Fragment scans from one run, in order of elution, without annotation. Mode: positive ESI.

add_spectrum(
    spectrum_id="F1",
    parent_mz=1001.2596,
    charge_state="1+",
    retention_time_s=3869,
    mzs=np.array([100.933, 108.052, 108.901, 181.826, 184.072, 223.061, 225.059, 232.984, 237.077, 238.078, 239.074, 240.075, 313.092, 314.933, 361.025, 369.317, 381.319, 716.173]),
    intensities=np.array([2.6, 2.5, 2.5, 2.7, 10.9, 5.0, 5.6, 2.4, 100.0, 50.6, 55.3, 14.0, 4.4, 2.7, 3.6, 2.6, 2.4, 2.5])
)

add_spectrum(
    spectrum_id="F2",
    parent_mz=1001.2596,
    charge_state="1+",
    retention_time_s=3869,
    mzs=np.array([236.979, 237.988, 238.987, 240.010, 267.935, 311.029, 312.081, 313.052, 314.089, 357.102, 358.091, 373.069, 431.181, 535.227, 684.296, 686.114, 816.771, 817.669]),
    intensities=np.array([100.0, 51.4, 63.6, 18.5, 7.2, 10.4, 9.6, 11.0, 6.9, 11.6, 9.7, 8.4, 6.8, 7.1, 10.4, 8.4, 6.8, 13.0])
)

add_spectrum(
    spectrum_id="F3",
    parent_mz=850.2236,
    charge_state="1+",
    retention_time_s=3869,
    mzs=np.array([149.044, 184.072, 209.046, 211.026, 221.082, 223.062, 225.041, 227.021, 239.093, 269.013, 281.048, 283.028, 285.008, 285.044, 299.059, 327.036, 341.050, 359.025]),
    intensities=np.array([36.7, 84.3, 20.8, 18.6, 23.4, 100.0, 99.6, 38.6, 16.8, 31.1, 35.4, 86.8, 50.2, 33.9, 56.2, 20.5, 29.7, 29.3])
)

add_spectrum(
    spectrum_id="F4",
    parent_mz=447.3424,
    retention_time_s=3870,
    mzs=np.array([85.037, 99.121, 141.065, 149.001, 289.058, 307.100, 429.331, 430.925]),
    intensities=np.array([20.5, 14.9, 69.3, 4.7, 100.0, 31.1, 2.2, 10.0])
)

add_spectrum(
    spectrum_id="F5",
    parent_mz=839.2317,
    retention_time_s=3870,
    mzs=np.array([358.042, 655.643, 778.780, 779.630, 780.592]),
    intensities=np.array([2.2, 4.2, 10.1, 100.0, 20.3])
)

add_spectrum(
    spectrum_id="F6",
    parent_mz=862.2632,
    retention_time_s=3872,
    mzs=np.array([184.136, 280.995, 284.271, 356.914, 399.251, 446.422, 547.337, 563.556, 575.640, 591.605, 679.657, 721.535, 723.495, 802.633, 803.627, 844.075, 844.783, 845.787]),
    intensities=np.array([33.8, 15.3, 23.7, 15.6, 10.5, 47.5, 15.6, 15.0, 19.7, 21.3, 16.7, 19.1, 11.9, 41.1, 100.0, 29.2, 52.3, 41.0])
)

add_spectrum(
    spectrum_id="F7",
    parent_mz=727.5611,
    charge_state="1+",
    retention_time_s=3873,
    mzs=np.array([197.031, 237.083, 395.316, 475.416, 517.518, 531.459, 535.371, 543.428, 577.304, 603.385, 617.403, 631.545, 645.474, 671.465, 695.522, 696.562, 709.502, 727.552]),
    intensities=np.array([100.0, 6.5, 6.0, 6.9, 9.6, 17.4, 8.4, 7.0, 6.1, 7.4, 7.4, 9.0, 13.8, 7.3, 34.3, 13.3, 55.2, 35.6])
)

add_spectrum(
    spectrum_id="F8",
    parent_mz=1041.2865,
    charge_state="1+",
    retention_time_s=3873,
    mzs=np.array([280.998, 385.184, 413.360, 430.181, 442.300, 581.446, 810.807, 815.682, 816.773, 818.971, 842.490, 964.145, 969.184, 986.989, 988.597, 992.099, 1022.782, 1024.062]),
    intensities=np.array([14.3, 13.3, 23.9, 14.6, 30.3, 23.9, 19.9, 49.7, 100.0, 15.1, 19.0, 85.3, 16.9, 15.7, 16.2, 37.8, 33.4, 72.2])
)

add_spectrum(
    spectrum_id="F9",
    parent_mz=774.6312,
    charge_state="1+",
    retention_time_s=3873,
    mzs=np.array([183.998, 221.028, 295.108, 368.986, 371.080, 390.217, 534.375, 633.616, 756.736, 757.647]),
    intensities=np.array([100.0, 3.1, 2.3, 2.4, 2.8, 3.5, 5.0, 31.1, 10.1, 5.2])
)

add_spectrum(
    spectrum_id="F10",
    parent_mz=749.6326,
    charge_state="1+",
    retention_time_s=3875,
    mzs=np.array([184.072, 185.075, 186.076, 387.287, 505.354, 579.352, 626.579, 705.491]),
    intensities=np.array([100.0, 16.2, 5.7, 9.0, 2.1, 3.1, 5.3, 4.7])
)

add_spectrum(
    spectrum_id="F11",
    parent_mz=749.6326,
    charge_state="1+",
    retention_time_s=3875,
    mzs=np.array([183.975, 185.074, 186.015, 341.173, 361.286, 364.175, 365.355, 387.349, 390.261, 392.380, 608.846, 609.606, 626.687, 691.316, 705.465, 715.542, 732.503, 733.626]),
    intensities=np.array([46.5, 19.0, 5.6, 4.8, 10.4, 100.0, 5.8, 47.8, 37.1, 8.2, 6.1, 34.2, 33.5, 6.5, 77.7, 4.7, 33.3, 11.6])
)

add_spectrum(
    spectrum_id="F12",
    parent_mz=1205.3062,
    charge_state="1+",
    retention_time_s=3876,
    mzs=np.array([297.042, 341.047, 355.076, 356.182, 371.170, 430.105, 445.209, 446.966, 462.261, 727.701, 890.326, 1003.972, 1064.930, 1144.160, 1147.393, 1188.220, 1189.048, 1196.839]),
    intensities=np.array([20.9, 36.5, 100.0, 20.1, 31.0, 31.7, 39.6, 22.3, 18.4, 21.7, 21.0, 18.6, 17.9, 18.4, 22.9, 36.8, 26.4, 20.3])
)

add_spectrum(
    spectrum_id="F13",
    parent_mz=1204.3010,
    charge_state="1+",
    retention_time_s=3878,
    mzs=np.array([250.950, 280.951, 324.947, 340.961, 341.963, 354.952, 356.250, 371.146, 372.112, 429.898, 445.209, 446.038, 519.248, 595.329, 628.356, 1125.938, 1146.933, 1187.207]),
    intensities=np.array([15.7, 12.8, 25.0, 57.0, 32.6, 100.0, 11.9, 13.7, 32.5, 30.6, 52.0, 13.1, 16.0, 11.5, 12.5, 20.3, 19.0, 19.1])
)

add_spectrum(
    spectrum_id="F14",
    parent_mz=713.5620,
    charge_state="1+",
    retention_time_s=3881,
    mzs=np.array([409.375, 411.354, 426.432, 427.467, 431.300, 432.268, 433.305, 435.338, 457.287, 458.196, 575.509, 597.483, 598.479, 603.523, 625.498, 626.487, 695.640, 713.571]),
    intensities=np.array([2.8, 1.4, 1.2, 0.9, 25.8, 1.4, 10.8, 2.7, 19.4, 0.8, 3.9, 26.3, 1.2, 6.4, 27.1, 1.2, 2.4, 100.0])
)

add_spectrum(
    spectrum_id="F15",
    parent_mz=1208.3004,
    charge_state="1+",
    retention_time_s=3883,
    mzs=np.array([281.080, 326.934, 355.112, 430.019, 431.141, 446.198, 447.109, 461.475, 597.395, 625.356, 637.547, 807.635, 828.368, 859.842, 925.880, 1176.058, 1190.249, 1191.064]),
    intensities=np.array([31.7, 64.4, 60.6, 37.1, 51.2, 30.7, 49.0, 34.5, 84.7, 41.2, 33.4, 66.2, 35.0, 100.0, 32.7, 34.0, 53.9, 33.0])
)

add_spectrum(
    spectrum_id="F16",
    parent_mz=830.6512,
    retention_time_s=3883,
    mzs=np.array([183.986, 647.557, 687.639, 688.590, 689.614, 690.464, 771.620, 812.800]),
    intensities=np.array([43.3, 2.5, 7.9, 13.1, 100.0, 2.6, 4.4, 3.9])
)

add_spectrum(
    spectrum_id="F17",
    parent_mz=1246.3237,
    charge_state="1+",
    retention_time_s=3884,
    mzs=np.array([597.406, 598.537, 615.352, 648.408, 725.395, 768.820, 804.556, 815.887, 821.635, 828.153, 840.459, 930.881, 931.902, 1151.446, 1192.892, 1212.830, 1229.067, 1230.030]),
    intensities=np.array([17.0, 39.5, 19.0, 15.2, 11.3, 12.9, 14.7, 16.0, 14.8, 25.1, 100.0, 38.0, 63.2, 15.5, 37.4, 18.3, 40.2, 23.9])
)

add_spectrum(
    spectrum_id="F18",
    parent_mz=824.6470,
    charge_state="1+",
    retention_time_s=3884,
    mzs=np.array([183.969, 226.003, 264.289, 265.182, 606.545, 642.635, 643.638, 644.656, 646.668, 662.656, 674.447, 683.565, 742.565, 764.617, 765.569, 781.576, 792.620, 806.688]),
    intensities=np.array([28.1, 58.8, 18.5, 15.2, 6.6, 9.6, 17.3, 63.0, 10.6, 19.3, 10.8, 25.2, 10.3, 10.3, 100.0, 10.4, 11.0, 10.4])
)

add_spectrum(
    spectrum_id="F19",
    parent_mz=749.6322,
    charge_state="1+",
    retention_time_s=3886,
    mzs=np.array([184.005, 185.089, 364.199, 365.220, 367.412, 385.327, 386.259, 389.363, 448.368, 511.385, 608.571, 625.491, 626.650, 689.693, 690.399, 720.608, 731.585, 732.565]),
    intensities=np.array([100.0, 13.9, 23.7, 27.4, 2.7, 7.8, 21.5, 4.1, 3.5, 4.0, 14.9, 3.5, 10.1, 6.1, 2.8, 3.0, 20.3, 4.0])
)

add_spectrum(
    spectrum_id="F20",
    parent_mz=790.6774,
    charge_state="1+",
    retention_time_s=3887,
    mzs=np.array([184.024, 184.991, 605.553, 649.588, 772.758]),
    intensities=np.array([100.0, 7.3, 36.7, 11.1, 5.9])
)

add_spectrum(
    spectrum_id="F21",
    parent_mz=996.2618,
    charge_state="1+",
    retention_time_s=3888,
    mzs=np.array([207.041, 237.023, 237.909, 266.973, 281.062, 311.118, 341.005, 355.117, 371.061, 385.102, 429.043, 445.105, 459.218, 503.124, 519.174, 533.237, 607.030, 963.209]),
    intensities=np.array([3.8, 100.0, 5.4, 3.0, 9.2, 17.6, 6.2, 10.8, 10.4, 7.5, 10.7, 8.4, 6.4, 8.8, 2.9, 5.0, 8.7, 5.1])
)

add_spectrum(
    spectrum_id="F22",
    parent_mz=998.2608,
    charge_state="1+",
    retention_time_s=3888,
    mzs=np.array([91.932, 112.052, 184.072, 223.062, 237.077, 238.077, 239.075, 249.154, 311.094, 346.319, 353.079, 355.067, 359.025, 459.960, 522.184, 531.764, 729.363, 791.037]),
    intensities=np.array([2.8, 2.8, 8.4, 4.5, 100.0, 18.3, 14.0, 3.9, 4.5, 3.0, 2.6, 4.7, 4.4, 2.7, 3.3, 3.2, 3.3, 3.2])
)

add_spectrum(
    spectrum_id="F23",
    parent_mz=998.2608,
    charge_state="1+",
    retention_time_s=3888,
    mzs=np.array([236.987, 238.001, 239.115, 280.984, 282.106, 311.103, 313.093, 355.105, 357.136, 372.129, 429.121, 430.105, 431.187, 445.120, 505.129, 521.144, 535.208, 815.712]),
    intensities=np.array([100.0, 37.8, 26.4, 7.7, 6.2, 8.6, 5.7, 8.1, 6.9, 7.5, 8.7, 6.8, 10.1, 6.8, 10.7, 6.0, 6.8, 26.5])
)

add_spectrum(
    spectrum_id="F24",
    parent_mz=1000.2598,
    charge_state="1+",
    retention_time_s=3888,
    mzs=np.array([108.949, 141.883, 172.126, 184.071, 191.813, 237.077, 238.078, 239.074, 240.076, 273.072, 286.188, 312.222, 312.941, 392.964, 466.032, 849.535, 889.999, 939.748]),
    intensities=np.array([6.4, 5.2, 5.9, 11.6, 6.5, 100.0, 40.6, 34.9, 10.4, 6.2, 6.3, 5.3, 6.1, 5.3, 6.4, 7.0, 6.3, 6.7])
)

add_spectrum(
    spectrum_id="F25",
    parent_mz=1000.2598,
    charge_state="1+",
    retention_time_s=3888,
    mzs=np.array([208.082, 236.986, 238.038, 239.020, 240.130, 311.116, 313.101, 314.048, 356.147, 357.069, 372.110, 387.100, 429.174, 431.138, 505.028, 610.184, 816.757, 817.806]),
    intensities=np.array([10.6, 100.0, 48.3, 60.8, 13.5, 14.2, 9.1, 8.0, 9.6, 15.1, 8.5, 8.2, 10.3, 8.5, 10.7, 10.0, 36.3, 9.1])
)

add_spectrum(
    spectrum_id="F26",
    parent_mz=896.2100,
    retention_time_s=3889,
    mzs=np.array([184.003, 192.935, 206.968, 221.086, 238.994, 248.854, 252.918, 266.980, 280.938, 312.957, 326.938, 340.994, 355.000, 387.004, 400.986, 414.982, 460.982, 475.015]),
    intensities=np.array([20.6, 20.4, 32.4, 7.5, 15.0, 7.8, 83.0, 100.0, 27.1, 24.6, 78.6, 62.9, 7.7, 31.4, 45.3, 21.5, 15.6, 20.6])
)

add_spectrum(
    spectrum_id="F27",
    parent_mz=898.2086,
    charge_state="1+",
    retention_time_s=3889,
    mzs=np.array([149.044, 184.072, 209.046, 211.026, 223.062, 225.041, 227.021, 268.976, 269.012, 270.992, 283.028, 284.028, 285.007, 285.044, 286.008, 287.006, 299.059, 344.972]),
    intensities=np.array([45.6, 54.3, 46.4, 44.1, 99.0, 85.1, 71.9, 23.4, 70.8, 36.3, 100.0, 24.8, 68.9, 28.2, 24.2, 23.6, 28.4, 24.9])
)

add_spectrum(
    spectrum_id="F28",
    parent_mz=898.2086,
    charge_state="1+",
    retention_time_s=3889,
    mzs=np.array([206.949, 252.975, 253.973, 254.966, 266.959, 267.955, 268.938, 281.014, 326.978, 327.994, 328.944, 341.005, 342.018, 387.076, 400.987, 402.998, 838.662, 839.565]),
    intensities=np.array([39.4, 92.2, 29.6, 32.2, 100.0, 40.2, 39.8, 24.4, 61.0, 23.1, 29.5, 57.5, 24.9, 29.1, 37.2, 25.9, 37.7, 24.2])
)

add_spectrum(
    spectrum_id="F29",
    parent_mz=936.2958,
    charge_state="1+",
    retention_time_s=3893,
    mzs=np.array([206.988, 221.047, 237.048, 266.984, 281.024, 311.075, 340.988, 355.065, 371.168, 385.087, 428.984, 445.139, 459.151, 503.138, 519.219, 533.121, 607.218, 681.159]),
    intensities=np.array([7.3, 2.4, 100.0, 3.3, 4.3, 15.4, 4.2, 11.1, 9.6, 7.2, 5.4, 6.0, 5.7, 2.4, 3.2, 4.8, 7.3, 4.3])
)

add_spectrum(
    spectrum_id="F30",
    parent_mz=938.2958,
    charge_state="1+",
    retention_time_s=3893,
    mzs=np.array([149.044, 163.060, 221.083, 223.062, 225.043, 237.078, 238.078, 239.074, 311.096, 312.097]),
    intensities=np.array([2.1, 2.3, 2.7, 4.6, 2.4, 100.0, 25.3, 17.9, 5.7, 2.1])
)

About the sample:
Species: Mus musculus
Preparation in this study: Modified Folch chloroform-methanol-water extraction; lipid layer in methanol; nanoUPLC HSS T3 column, 90 min gradient; Velos Orbitrap, HCD and CID, positive mode.
Material: lung
Strain: C57BL/6J
Method: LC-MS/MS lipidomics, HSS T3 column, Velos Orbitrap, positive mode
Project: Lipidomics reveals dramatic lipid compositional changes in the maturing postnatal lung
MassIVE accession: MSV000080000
